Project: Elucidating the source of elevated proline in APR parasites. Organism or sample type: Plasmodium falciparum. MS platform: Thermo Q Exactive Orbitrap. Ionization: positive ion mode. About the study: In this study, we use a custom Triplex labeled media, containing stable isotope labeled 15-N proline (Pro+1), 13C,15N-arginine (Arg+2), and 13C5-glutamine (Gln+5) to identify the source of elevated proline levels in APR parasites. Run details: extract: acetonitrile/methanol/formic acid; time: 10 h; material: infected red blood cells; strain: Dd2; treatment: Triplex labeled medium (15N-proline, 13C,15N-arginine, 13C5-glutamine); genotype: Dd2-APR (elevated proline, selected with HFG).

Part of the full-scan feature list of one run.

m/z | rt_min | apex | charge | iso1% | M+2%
649.149 | 2.38 | 1.5e5 | - | - | -
77.038 | 2.39 | 2.0e5 | - | - | -
155.107 | 2.39 | 1.4e5 | - | - | -
172.133 | 2.41 | 2.2e5 | - | - | -
77.038 | 2.43 | 1.8e5 | - | - | -
634.178 | 2.45 | 2.4e5 | - | - | -
687.173 | 2.45 | 1.2e5 | 1 | 47 | -
685.175 | 2.45 | 3.6e5 | - | - | -
674.136 | 2.45 | 3.5e5 | 1 | 37 | 33
462.350 | 2.46 | 2.1e5 | - | - | -
74.096 | 2.46 | 1.6e5 | - | - | -
176.106 | 2.46 | 1.4e5 | - | - | -
630.173 | 2.47 | 1.2e5 | - | - | -
258.098 | 2.48 | 1.9e5 | - | - | -
200.973 | 2.49 | 1.2e5 | - | - | -
686.179 | 2.49 | 1.5e5 | - | - | -
668.189 | 2.49 | 1.2e5 | - | - | -
125.084 | 2.49 | 1.1e5 | - | - | -
570.172 | 2.50 | 1.9e5 | - | - | -
362.143 | 2.50 | 1.2e5 | - | - | -
729.174 | 2.50 | 1.2e5 | - | - | -
705.138 | 2.51 | 1.1e5 | - | - | -
650.137 | 2.52 | 4.6e5 | - | - | -
728.171 | 2.52 | 2.5e5 | - | - | -
361.140 | 2.52 | 4.9e5 | - | - | -
216.196 | 2.52 | 3.2e5 | - | - | -
77.038 | 2.53 | 2.1e5 | - | - | -
85.076 | 2.54 | 2.9e5 | - | - | -
170.118 | 2.56 | 2.4e5 | - | - | -
448.052 | 2.57 | 1.2e5 | - | - | -
77.038 | 2.57 | 2.1e5 | - | - | -
113.035 | 2.59 | 2.6e5 | - | - | -
630.195 | 2.61 | 3.4e5 | 1 | 39 | -
415.212 | 2.61 | 1.6e5 | - | - | -
135.081 | 2.61 | 1.5e5 | - | - | -
637.307 | 2.62 | 1.6e5 | - | - | -
355.064 | 2.63 | 3.9e5 | - | - | -
647.196 | 2.63 | 2.3e5 | 2 | 68 | -
77.038 | 2.63 | 2.1e5 | - | - | -
347.124 | 2.65 | 1.6e5 | - | - | -
80.948 | 2.65 | 1.5e5 | - | - | -
176.106 | 2.65 | 1.5e5 | - | - | -
127.050 | 2.66 | 1.9e5 | - | - | -
156.102 | 2.68 | 1.2e5 | - | - | -
172.957 | 2.68 | 1.2e5 | - | - | -
170.097 | 2.69 | 1.8e5 | - | - | -
499.058 | 2.69 | 1.2e5 | - | - | -
444.057 | 2.69 | 1.8e5 | - | - | -
74.352 | 2.70 | 5.2e5 | - | - | -
77.038 | 2.70 | 2.2e5 | - | - | -
176.106 | 2.70 | 1.8e5 | - | - | -
675.138 | 2.71 | 3.1e5 | - | - | -
150.068 | 2.71 | 2.2e5 | - | - | -
690.133 | 2.71 | 1.5e5 | - | - | -
616.336 | 2.71 | 1.7e5 | - | - | -
617.222 | 2.72 | 1.3e5 | - | - | -
72.571 | 2.72 | 1.2e5 | - | - | -
74.352 | 2.72 | 8.0e5 | - | - | -
74.351 | 2.72 | 2.3e5 | - | - | -
74.125 | 2.72 | 1.1e5 | - | - | -
72.682 | 2.73 | 1.2e5 | - | - | -
687.173 | 2.73 | 3.9e5 | - | - | -
676.133 | 2.73 | 3.0e5 | 1 | 37 | -
608.827 | 2.73 | 1.7e5 | - | - | -
616.027 | 2.73 | 1.7e5 | - | - | -
70.240 | 2.73 | 2.2e5 | - | - | -
616.003 | 2.74 | 2.5e5 | - | - | -
697.212 | 2.74 | 2.3e5 | - | - | -
72.571 | 2.74 | 1.6e5 | - | - | -
617.233 | 2.75 | 2.3e5 | - | - | -
154.042 | 2.75 | 4.5e5 | - | - | -
616.342 | 2.75 | 3.1e5 | - | - | -
623.662 | 2.75 | 1.7e5 | - | - | -
615.790 | 2.76 | 3.1e5 | - | - | -
125.084 | 2.76 | 1.2e5 | - | - | -
571.175 | 2.77 | 1.3e5 | - | - | -
601.151 | 2.77 | 1.3e5 | - | - | -
615.775 | 2.78 | 4.4e5 | 1 | 40 | -
616.095 | 2.78 | 1.5e5 | - | - | -
176.106 | 2.78 | 1.4e5 | - | - | -
637.308 | 2.78 | 1.1e5 | - | - | -
616.026 | 2.79 | 2.9e5 | - | - | -
77.038 | 2.79 | 2.3e5 | - | - | -
72.682 | 2.79 | 1.6e5 | - | - | -
74.463 | 2.79 | 4.8e5 | - | - | -
72.571 | 2.79 | 2.1e5 | - | - | -
74.685 | 2.79 | 1.4e5 | - | - | -
74.237 | 2.79 | 1.2e5 | - | - | -
616.136 | 2.80 | 4.7e5 | - | - | -
74.237 | 2.81 | 1.2e5 | - | - | -
74.463 | 2.82 | 4.8e5 | - | - | -
616.015 | 2.82 | 4.2e5 | 3 | 84 | -
616.327 | 2.82 | 2.7e5 | - | - | -
617.019 | 2.82 | 1.8e5 | - | - | -
655.210 | 2.82 | 1.7e5 | - | - | -
623.662 | 2.83 | 2.7e5 | - | - | -
693.162 | 2.83 | 1.7e5 | - | - | -
602.158 | 2.83 | 1.6e5 | - | - | -
74.685 | 2.83 | 1.5e5 | - | - | -
650.158 | 2.84 | 8.0e5 | - | - | -
619.163 | 2.84 | 6.6e5 | - | - | -
617.582 | 2.84 | 2.5e5 | - | - | -
70.240 | 2.84 | 1.9e5 | - | - | -
617.138 | 2.84 | 1.8e5 | - | - | -
74.572 | 2.84 | 1.5e5 | - | - | -
154.042 | 2.85 | 6.9e5 | - | - | -
74.463 | 2.85 | 5.2e5 | - | - | -
616.777 | 2.85 | 2.7e5 | - | - | -
72.571 | 2.85 | 2.5e5 | - | - | -
620.188 | 2.85 | 2.3e5 | - | - | -
650.180 | 2.85 | 1.9e5 | - | - | -
624.694 | 2.85 | 1.5e5 | - | - | -
663.177 | 2.85 | 1.4e5 | - | - | -
72.460 | 2.86 | 6.0e5 | - | - | -
154.293 | 2.86 | 2.8e5 | - | - | -
167.293 | 2.86 | 1.7e5 | - | - | -
72.348 | 2.86 | 1.5e5 | - | - | -
571.176 | 2.86 | 1.2e5 | - | - | -
620.167 | 2.86 | 3.4e5 | - | - | -
659.211 | 2.86 | 2.3e5 | - | - | -
669.641 | 2.86 | 1.5e5 | - | - | -
557.159 | 2.86 | 3.0e5 | - | - | -
595.255 | 2.86 | 1.4e5 | - | - | -
649.174 | 2.87 | 7.1e5 | - | - | -
110.020 | 2.87 | 1.5e5 | - | - | -
609.797 | 2.87 | 1.4e5 | - | - | -
718.135 | 2.87 | 1.3e5 | - | - | -
615.774 | 2.87 | 6.2e5 | - | - | -
74.574 | 2.87 | 4.0e5 | - | - | -
617.233 | 2.87 | 3.5e5 | - | - | -
608.827 | 2.87 | 2.9e5 | - | - | -
70.240 | 2.87 | 2.0e5 | - | - | -
72.459 | 2.87 | 1.7e5 | - | - | -
74.125 | 2.87 | 1.3e5 | - | - | -
691.166 | 2.87 | 1.3e5 | - | - | -
77.038 | 2.88 | 1.8e5 | - | - | -
72.682 | 2.88 | 1.6e5 | - | - | -
687.144 | 2.88 | 3.2e5 | - | - | -
176.106 | 2.88 | 2.3e5 | - | - | -
649.149 | 2.89 | 2.0e5 | - | - | -
558.161 | 2.89 | 1.5e5 | - | - | -
498.140 | 2.89 | 1.4e5 | - | - | -
663.152 | 2.90 | 1.7e5 | - | - | -
615.787 | 2.90 | 5.0e5 | - | - | -
77.038 | 2.90 | 2.0e5 | - | - | -
74.237 | 2.90 | 1.4e5 | - | - | -
139.988 | 2.90 | 1.2e5 | - | - | -
647.158 | 2.90 | 3.6e5 | - | - | -
617.221 | 2.90 | 2.3e5 | - | - | -
694.167 | 2.90 | 1.2e5 | - | - | -
72.680 | 2.90 | 1.1e5 | - | - | -
656.131 | 2.91 | 6.4e5 | 1 | 44 | -
72.460 | 2.91 | 5.5e5 | - | - | -
74.463 | 2.91 | 5.0e5 | - | - | -
716.133 | 2.91 | 4.6e5 | - | - | -
646.150 | 2.91 | 4.4e5 | - | - | -
678.175 | 2.91 | 3.7e5 | - | - | -
635.159 | 2.91 | 3.7e5 | - | - | -
681.164 | 2.91 | 3.6e5 | - | - | -
72.571 | 2.91 | 2.1e5 | - | - | -
72.682 | 2.91 | 1.9e5 | - | - | -
633.204 | 2.91 | 1.7e5 | - | - | -
674.185 | 2.91 | 1.6e5 | - | - | -
601.151 | 2.91 | 1.6e5 | - | - | -
74.125 | 2.91 | 1.5e5 | - | - | -
72.348 | 2.91 | 1.4e5 | - | - | -
74.685 | 2.91 | 1.4e5 | - | - | -
635.183 | 2.91 | 1.1e5 | - | - | -
664.162 | 2.91 | 4.4e5 | - | - | -
616.336 | 2.91 | 4.4e5 | 1 | 40 | -
730.133 | 2.91 | 1.3e5 | - | - | -
589.152 | 2.92 | 1.3e5 | - | - | -
74.685 | 2.92 | 1.3e5 | - | - | -
629.262 | 2.93 | 1.2e5 | - | - | -
671.131 | 2.93 | 1.2e5 | - | - | -
655.134 | 2.94 | 3.8e5 | - | - | -
214.007 | 2.94 | 1.3e5 | - | - | -
608.804 | 2.94 | 1.9e5 | - | - | -
616.136 | 2.95 | 4.5e5 | - | - | -
699.128 | 2.95 | 1.5e5 | - | - | -
624.698 | 2.95 | 1.2e5 | - | - | -
636.165 | 2.96 | 3.2e5 | - | - | -
702.135 | 2.96 | 6.8e5 | - | - | -
72.460 | 2.96 | 5.1e5 | - | - | -
616.219 | 2.96 | 4.7e5 | - | - | -
717.138 | 2.96 | 3.5e5 | - | - | -
616.005 | 2.96 | 3.2e5 | - | - | -
616.327 | 2.96 | 2.7e5 | - | - | -
70.240 | 2.96 | 2.5e5 | - | - | -
628.250 | 2.96 | 2.4e5 | - | - | -
672.127 | 2.96 | 2.2e5 | - | - | -
729.139 | 2.96 | 1.8e5 | - | - | -
679.178 | 2.96 | 1.4e5 | - | - | -
72.459 | 2.96 | 1.3e5 | - | - | -
677.169 | 2.97 | 4.8e5 | - | - | -
74.237 | 2.97 | 1.4e5 | - | - | -
698.146 | 2.97 | 1.2e5 | - | - | -
728.135 | 2.98 | 4.4e5 | - | - | -
713.145 | 2.98 | 2.3e5 | 1 | 41 | -
392.288 | 2.98 | 1.6e5 | - | - | -
637.170 | 2.98 | 1.1e5 | - | - | -
639.246 | 2.98 | 1.4e5 | - | - | -
72.460 | 2.99 | 4.9e5 | - | - | -
154.042 | 2.99 | 4.3e5 | - | - | -
734.143 | 2.99 | 1.9e5 | - | - | -
719.138 | 2.99 | 1.2e5 | - | - | -
616.349 | 2.99 | 2.6e5 | - | - | -
72.571 | 2.99 | 1.8e5 | - | - | -
629.261 | 2.99 | 1.5e5 | - | - | -
698.120 | 3.00 | 2.1e5 | - | - | -
111.020 | 3.00 | 1.9e5 | - | - | -
645.257 | 3.00 | 1.6e5 | - | - | -
593.241 | 3.00 | 1.5e5 | - | - | -
627.247 | 3.00 | 4.2e5 | - | - | -
70.240 | 3.00 | 2.5e5 | - | - | -
74.125 | 3.01 | 2.0e5 | - | - | -
172.957 | 3.01 | 2.0e5 | - | - | -
712.138 | 3.01 | 1.4e5 | - | - | -
617.127 | 3.02 | 1.9e5 | - | - | -
77.038 | 3.02 | 2.4e5 | - | - | -
704.144 | 3.02 | 1.6e5 | - | - | -
718.135 | 3.02 | 1.5e5 | - | - | -
74.685 | 3.02 | 1.1e5 | - | - | -
72.460 | 3.02 | 4.5e5 | - | - | -
616.018 | 3.02 | 3.2e5 | - | - | -
74.574 | 3.02 | 3.1e5 | - | - | -
70.240 | 3.02 | 2.9e5 | - | - | -
688.177 | 3.02 | 2.5e5 | - | - | -
643.242 | 3.02 | 2.3e5 | - | - | -
74.237 | 3.02 | 1.6e5 | - | - | -
616.324 | 3.02 | 1.6e5 | - | - | -
680.154 | 3.02 | 1.5e5 | - | - | -
683.133 | 3.03 | 3.6e5 | - | - | -
72.682 | 3.03 | 1.4e5 | - | - | -
629.168 | 3.03 | 2.3e5 | - | - | -
583.256 | 3.04 | 4.1e5 | - | - | -
616.777 | 3.04 | 1.5e5 | - | - | -
70.128 | 3.05 | 1.4e5 | - | - | -
669.228 | 3.05 | 1.4e5 | - | - | -
683.178 | 3.05 | 1.3e5 | - | - | -
630.177 | 3.05 | 5.4e5 | - | - | -
703.139 | 3.05 | 4.4e5 | - | - | -
74.125 | 3.05 | 3.0e5 | - | - | -
74.574 | 3.05 | 2.7e5 | - | - | -
584.260 | 3.05 | 1.6e5 | - | - | -
74.237 | 3.05 | 1.4e5 | - | - | -
616.031 | 3.06 | 1.3e5 | - | - | -
615.775 | 3.06 | 3.0e5 | - | - | -
609.235 | 3.06 | 1.2e5 | - | - | -
690.133 | 3.06 | 1.3e5 | - | - | -
74.013 | 3.07 | 1.3e5 | - | - | -
111.020 | 3.08 | 1.8e5 | - | - | -
702.108 | 3.08 | 1.4e5 | - | - | -
705.138 | 3.08 | 2.0e5 | 1 | 46 | 16
70.128 | 3.09 | 1.3e5 | - | - | -
182.985 | 3.09 | 1.2e5 | - | - | -
648.146 | 3.09 | 1.1e5 | - | - | -
701.103 | 3.09 | 1.6e5 | - | - | -
170.097 | 3.09 | 1.5e5 | - | - | -
125.084 | 3.10 | 1.2e5 | - | - | -
686.115 | 3.10 | 2.8e5 | 1 | 52 | -
192.052 | 3.10 | 1.5e5 | - | - | -
613.264 | 3.10 | 1.7e5 | - | - | -
664.137 | 3.11 | 1.9e5 | - | - | -
419.184 | 3.11 | 1.7e5 | - | - | -
697.211 | 3.11 | 1.3e5 | - | - | -
650.137 | 3.12 | 7.5e5 | - | - | -
682.127 | 3.12 | 4.7e5 | - | - | -
665.145 | 3.12 | 3.9e5 | - | - | -
72.460 | 3.12 | 2.3e5 | - | - | -
676.133 | 3.12 | 2.2e5 | - | - | -
688.114 | 3.12 | 2.0e5 | - | - | -
198.076 | 3.12 | 1.6e5 | - | - | -
420.192 | 3.12 | 1.4e5 | - | - | -
616.566 | 3.12 | 1.8e5 | - | - | -
220.118 | 3.15 | 4.3e5 | - | - | -
77.038 | 3.15 | 2.0e5 | - | - | -
223.989 | 3.16 | 2.6e5 | - | - | -
77.038 | 3.17 | 2.1e5 | - | - | -
616.219 | 3.17 | 1.2e5 | - | - | -
301.119 | 3.17 | 1.2e5 | 1 | 27 | -
615.787 | 3.18 | 1.3e5 | - | - | -
118.065 | 3.19 | 7.3e5 | - | - | -
113.035 | 3.19 | 3.4e5 | - | - | -
77.038 | 3.19 | 2.2e5 | - | - | -
152.071 | 3.19 | 2.0e5 | - | - | -
212.165 | 3.20 | 3.4e5 | - | - | -
198.112 | 3.20 | 1.1e5 | - | - | -
111.020 | 3.21 | 2.3e5 | - | - | -
77.038 | 3.22 | 2.1e5 | - | - | -
158.154 | 3.22 | 1.1e5 | - | - | -
100.049 | 3.22 | 1.1e5 | - | - | -
100.102 | 3.24 | 1.2e5 | - | - | -
356.067 | 3.27 | 2.5e5 | - | - | -
114.092 | 3.27 | 2.3e5 | - | - | -
98.060 | 3.29 | 1.5e5 | - | - | -
77.038 | 3.30 | 2.1e5 | - | - | -
674.699 | 3.32 | 3.3e5 | - | - | -
118.066 | 3.32 | 7.9e5 | - | - | -
647.698 | 3.32 | 4.2e5 | - | - | -
77.038 | 3.35 | 1.9e5 | - | - | -
70.240 | 3.38 | 1.2e5 | - | - | -
399.251 | 3.39 | 2.6e5 | 1 | 25 | -
77.038 | 3.39 | 2.0e5 | - | - | -
664.199 | 3.39 | 1.1e5 | - | - | -
647.196 | 3.40 | 5.1e5 | - | - | -
674.200 | 3.40 | 4.3e5 | 1 | 41 | -
114.092 | 3.40 | 4.2e5 | - | - | -
77.038 | 3.42 | 2.2e5 | - | - | -
80.049 | 3.45 | 1.1e5 | - | - | -
112.018 | 3.45 | 1.1e5 | - | - | -
84.044 | 3.47 | 1.4e5 | - | - | -
244.191 | 3.48 | 1.1e5 | - | - | -
673.698 | 3.50 | 4.7e5 | - | - | -
676.161 | 3.50 | 1.1e5 | - | - | -
648.199 | 3.50 | 1.9e5 | - | - | -
77.038 | 3.51 | 2.1e5 | - | - | -
114.092 | 3.54 | 2.3e5 | - | - | -
77.038 | 3.54 | 2.1e5 | - | - | -
650.136 | 3.58 | 1.4e5 | - | - | -
686.116 | 3.58 | 1.4e5 | - | - | -
637.307 | 3.60 | 1.5e5 | 1 | 28 | -
77.038 | 3.60 | 2.0e5 | - | - | -
714.155 | 3.61 | 2.3e5 | - | - | -
731.181 | 3.61 | 4.8e5 | 1 | 46 | 36
694.172 | 3.63 | 1.6e5 | - | - | -
110.020 | 3.65 | 4.5e5 | - | - | -
111.020 | 3.65 | 3.8e5 | - | - | -
98.512 | 3.65 | 3.1e5 | - | - | -
77.038 | 3.65 | 2.1e5 | - | - | -
112.018 | 3.65 | 1.4e5 | - | - | -
139.988 | 3.66 | 4.4e5 | - | - | -
131.930 | 3.66 | 4.4e5 | - | - | -
203.931 | 3.66 | 4.2e5 | - | - | -
182.986 | 3.66 | 4.2e5 | - | - | -
174.954 | 3.66 | 4.1e5 | - | - | -
205.928 | 3.66 | 2.3e5 | - | - | -
154.990 | 3.66 | 2.3e5 | - | - | -
141.984 | 3.66 | 2.2e5 | - | - | -
138.996 | 3.66 | 1.8e5 | - | - | -
213.983 | 3.66 | 1.7e5 | - | - | -
144.938 | 3.66 | 1.7e5 | - | - | -
113.964 | 3.66 | 1.7e5 | - | - | -
133.927 | 3.66 | 1.6e5 | - | - | -
141.959 | 3.66 | 1.6e5 | - | - | -
729.141 | 3.66 | 1.5e5 | - | - | -
149.941 | 3.66 | 1.4e5 | - | - | -
221.942 | 3.66 | 1.3e5 | - | - | -
640.690 | 3.69 | 1.6e5 | 2 | 48 | -
653.145 | 3.73 | 2.2e5 | - | - | -
630.156 | 3.73 | 1.9e5 | - | - | -
185.129 | 3.73 | 2.8e5 | - | - | -
98.512 | 3.73 | 2.2e5 | - | - | -
640.189 | 3.73 | 2.0e5 | - | - | -
170.081 | 3.74 | 2.1e5 | - | - | -
112.018 | 3.74 | 1.2e5 | - | - | -
111.020 | 3.74 | 3.1e5 | - | - | -
184.986 | 3.74 | 2.9e5 | - | - | -
666.691 | 3.76 | 1.2e5 | - | - | -
194.068 | 3.77 | 6.7e5 | - | - | -
151.097 | 3.77 | 5.8e5 | - | - | -
653.144 | 3.77 | 3.0e5 | - | - | -
111.092 | 3.77 | 2.2e5 | - | - | -
699.167 | 3.79 | 1.9e5 | - | - | -
77.038 | 3.79 | 2.4e5 | - | - | -
89.060 | 3.79 | 1.9e5 | - | - | -
701.174 | 3.80 | 1.4e5 | - | - | -
73.798 | 3.80 | 1.4e5 | - | - | -
702.173 | 3.80 | 1.2e5 | - | - | -
182.986 | 3.81 | 2.0e5 | - | - | -
174.957 | 3.81 | 1.3e5 | - | - | -
186.981 | 3.81 | 1.1e5 | - | - | -
717.202 | 3.83 | 7.3e5 | - | - | -
662.204 | 3.83 | 2.4e5 | - | - | -
73.798 | 3.83 | 1.6e5 | - | - | -
700.174 | 3.83 | 3.1e5 | - | - | -
680.192 | 3.85 | 2.7e5 | - | - | -
718.205 | 3.85 | 3.1e5 | - | - | -
715.162 | 3.85 | 2.4e5 | - | - | -
77.038 | 3.86 | 2.5e5 | - | - | -
719.200 | 3.87 | 2.7e5 | - | - | -
671.157 | 3.87 | 3.2e5 | - | - | -
681.195 | 3.87 | 1.2e5 | - | - | -
716.167 | 3.88 | 1.4e5 | - | - | -
670.126 | 3.88 | 2.5e5 | - | - | -
672.161 | 3.88 | 1.5e5 | - | - | -
656.131 | 3.89 | 6.4e5 | - | - | -
655.137 | 3.89 | 7.3e5 | - | - | -
635.155 | 3.89 | 1.9e5 | 1 | 26 | -
125.090 | 3.90 | 5.4e5 | - | - | -
717.166 | 3.90 | 3.3e5 | - | - | -
633.144 | 3.90 | 1.8e5 | - | - | -
673.157 | 3.90 | 1.3e5 | - | - | -
651.147 | 3.90 | 7.5e5 | - | - | -
653.144 | 3.90 | 2.4e5 | - | - | -
669.117 | 3.91 | 1.7e5 | - | - | -
77.038 | 3.91 | 2.7e5 | - | - | -
665.166 | 3.91 | 6.2e5 | - | - | -
226.180 | 3.91 | 4.5e5 | - | - | -
700.139 | 3.91 | 4.5e5 | - | - | -
